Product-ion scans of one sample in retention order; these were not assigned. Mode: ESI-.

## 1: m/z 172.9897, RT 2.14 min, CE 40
93.0329=1.00 172.9897=0.32 79.9557=0.14 94.0363=0.03 93.0081=0.02 93.0542=0.01

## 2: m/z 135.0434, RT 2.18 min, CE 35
135.0434=1.00 91.0537=0.53 108.0201=0.04 107.0485=0.04 92.0570=0.03 65.0660=0.01 62.0503=0.01

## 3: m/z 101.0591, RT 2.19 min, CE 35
101.0591=1.00 56.9943=0.10 60.9915=0.06 57.0331=0.01 99.1107=0.01

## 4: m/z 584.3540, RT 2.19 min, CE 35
283.2629=1.00 152.9942=0.66 78.9574=0.37 124.9992=0.25 180.0176=0.09 437.2650=0.06 96.9679=0.06 163.0149=0.05 111.9550=0.05 179.0098=0.04 110.9836=0.04 238.0835=0.03 492.3062=0.03 463.2801=0.03 136.9990=0.03 151.0151=0.02 171.0047=0.02 167.0096=0.02 447.2881=0.02 122.9832=0.02 60.9916=0.01 391.2593=0.01 181.0252=0.01

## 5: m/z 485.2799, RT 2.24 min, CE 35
485.2803=1.00 53.9213=0.05 53.9184=0.01 469.2470=0.01

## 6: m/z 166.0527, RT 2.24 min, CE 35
81.9514=1.00 153.0053=0.28 125.0953=0.21 81.9597=0.16 125.0590=0.11 82.9589=0.10 79.9562=0.09 83.0483=0.07 124.9425=0.07

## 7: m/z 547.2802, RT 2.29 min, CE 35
485.2800=1.00 53.9213=0.05 53.9184=0.01 485.3941=0.01

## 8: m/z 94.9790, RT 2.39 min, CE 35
76.9684=1.00 94.9789=0.73

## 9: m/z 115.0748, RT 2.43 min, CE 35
115.0748=1.00 71.0123=0.15 68.9942=0.02 71.0487=0.02 58.0283=0.02 87.0435=0.01 59.0121=0.01 64.0786=0.01 61.8940=0.01

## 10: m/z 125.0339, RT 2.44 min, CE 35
125.0339=1.00 81.0328=0.11 110.9491=0.03 122.0673=0.03

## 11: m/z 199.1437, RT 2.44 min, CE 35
181.1329=1.00 119.0485=0.10 128.9951=0.07 182.1364=0.04 199.1441=0.03 68.9941=0.02 181.2004=0.01 163.1222=0.01 139.1113=0.01 58.9923=0.01 146.9857=0.01 58.0283=0.01 181.0741=0.01

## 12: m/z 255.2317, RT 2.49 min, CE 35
255.2316=1.00 255.1151=0.01 255.2765=0.01 255.1738=0.01

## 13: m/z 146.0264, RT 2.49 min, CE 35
87.0437=1.00 72.9916=0.69 87.0073=0.56 120.0439=0.44 85.0282=0.38 59.0126=0.30 57.0332=0.28 119.0489=0.27 134.9168=0.23 75.0075=0.22 66.9390=0.21

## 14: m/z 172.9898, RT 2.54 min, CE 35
93.0329=1.00 172.9897=0.64 79.9557=0.13 94.0281=0.04 94.0362=0.04 154.9462=0.02 93.0093=0.02 130.0857=0.02 131.0892=0.02 93.0593=0.01

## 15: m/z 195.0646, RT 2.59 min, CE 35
95.9332=1.00 117.7268=0.89 117.7357=0.88 72.0436=0.86 91.2414=0.83 94.5769=0.82 135.2278=0.82 179.3377=0.74 95.8296=0.74 59.9886=0.69 58.1554=0.65

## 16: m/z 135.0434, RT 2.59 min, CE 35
135.0434=1.00 91.0537=0.31 108.0199=0.04 107.0485=0.02 92.0571=0.02 109.9405=0.02 87.0432=0.01 84.0837=0.01

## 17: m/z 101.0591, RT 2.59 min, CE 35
101.0591=1.00 56.9943=0.19 60.9916=0.10 57.0329=0.01 73.0277=0.01 99.0414=0.01 61.9869=0.01

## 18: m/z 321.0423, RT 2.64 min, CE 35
242.0895=1.00 96.9683=0.69 78.9576=0.65 79.9558=0.52 240.0827=0.40 121.0286=0.39 122.0319=0.39 197.2210=0.39 115.9538=0.36 278.6915=0.35 61.9870=0.30

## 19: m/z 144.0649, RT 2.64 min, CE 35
59.0123=1.00 87.0072=0.78 72.9915=0.67 87.0436=0.57 102.0548=0.56 71.0487=0.52 71.0120=0.38 118.0277=0.38 102.0170=0.38 91.0029=0.38 68.9941=0.36 87.0279=0.35 74.0230=0.35 57.0333=0.34 69.9761=0.32

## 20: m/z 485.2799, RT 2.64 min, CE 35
485.2802=1.00 53.9214=0.05 53.9185=0.01 469.2505=0.01

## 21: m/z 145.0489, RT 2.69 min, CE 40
71.0489=1.00 87.0075=0.80 59.0124=0.76 57.0332=0.67 87.0437=0.65 72.9916=0.52 85.0278=0.39 71.0124=0.36 75.0073=0.34 83.0487=0.30

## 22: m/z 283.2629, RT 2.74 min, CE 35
283.2630=1.00 135.0433=0.01

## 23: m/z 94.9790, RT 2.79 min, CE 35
76.9684=1.00 94.9789=0.69

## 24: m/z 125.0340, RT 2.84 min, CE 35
96.9584=1.00 125.0338=0.21 81.0329=0.04 79.9558=0.03 96.9336=0.02 96.9861=0.02 97.9585=0.01 96.9804=0.01

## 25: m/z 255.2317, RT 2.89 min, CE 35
255.2316=1.00 255.1878=0.01 255.2886=0.01 255.1323=0.01 255.0872=0.01

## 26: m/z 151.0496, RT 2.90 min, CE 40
80.9635=1.00 110.0345=0.61 78.9573=0.40 151.0499=0.23 108.0438=0.21 107.0484=0.21 62.9626=0.11 122.0352=0.09 108.0546=0.06 136.0147=0.06 139.1535=0.05 79.9558=0.05

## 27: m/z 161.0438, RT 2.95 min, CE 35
96.9645=1.00 120.0436=0.82 119.0479=0.48 124.8335=0.39 84.9957=0.34 74.0249=0.33

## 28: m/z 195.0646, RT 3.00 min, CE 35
180.7778=1.00 102.1163=0.81 53.0007=0.68 50.0078=0.64

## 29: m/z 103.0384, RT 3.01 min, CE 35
103.0384=1.00 57.0331=0.47 60.0075=0.04 101.0228=0.03 85.0279=0.02 59.0123=0.02 59.0488=0.01 59.0236=0.01 58.0365=0.01

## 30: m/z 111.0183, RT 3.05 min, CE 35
111.0184=1.00 83.0486=0.03 83.0121=0.03

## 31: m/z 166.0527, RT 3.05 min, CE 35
81.9516=1.00 96.9583=0.52 150.9874=0.44 153.0051=0.20 125.0955=0.13 68.9942=0.12

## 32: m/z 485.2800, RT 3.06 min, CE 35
485.2800=1.00 53.9213=0.05 53.9184=0.01

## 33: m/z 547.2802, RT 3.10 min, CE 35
485.2803=1.00 53.9213=0.05 53.9185=0.01

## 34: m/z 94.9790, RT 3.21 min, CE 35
76.9684=1.00 94.9789=0.63

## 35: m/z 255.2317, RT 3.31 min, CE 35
255.2316=1.00 91.0491=0.01

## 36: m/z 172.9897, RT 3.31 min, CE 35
84.0440=1.00 156.9428=0.55 129.0902=0.45 87.0071=0.42 98.0229=0.38 93.0329=0.30 78.9572=0.27 57.0331=0.19 167.1435=0.18 64.8856=0.14

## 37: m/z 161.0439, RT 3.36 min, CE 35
136.0061=1.00 80.9638=0.80 96.9647=0.63 119.0490=0.56 75.0073=0.42 89.0227=0.35 79.8755=0.27 59.0124=0.26 92.0485=0.25 60.9918=0.25 88.0388=0.23 52.9729=0.19

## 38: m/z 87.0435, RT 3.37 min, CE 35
87.0435=1.00 59.0122=0.04 58.0276=0.01

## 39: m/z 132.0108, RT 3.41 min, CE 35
80.9635=1.00 72.9914=0.21 87.0072=0.17 115.9190=0.13 71.0122=0.12 91.0490=0.10 75.0436=0.04 75.0072=0.04 69.0329=0.03 87.0436=0.03 73.0277=0.03 101.0594=0.03 63.9076=0.03

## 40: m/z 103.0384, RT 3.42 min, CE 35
103.0383=1.00 57.0331=0.46 59.0123=0.03 60.0075=0.03 85.0280=0.03 101.0225=0.03 58.0365=0.01 98.0216=0.01

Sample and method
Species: Mus musculus
Acquired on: Thermo Q Exactive Orbitrap
Study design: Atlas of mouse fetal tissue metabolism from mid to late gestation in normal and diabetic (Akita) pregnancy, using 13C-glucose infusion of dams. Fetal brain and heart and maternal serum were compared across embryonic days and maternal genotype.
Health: normal pregnancy (euglycemic)
Time: embryonic day 15
Genotype: wild type dam
Material: maternal serum
Treatment: 13C-glucose infusion of dam for 3 hours
Title: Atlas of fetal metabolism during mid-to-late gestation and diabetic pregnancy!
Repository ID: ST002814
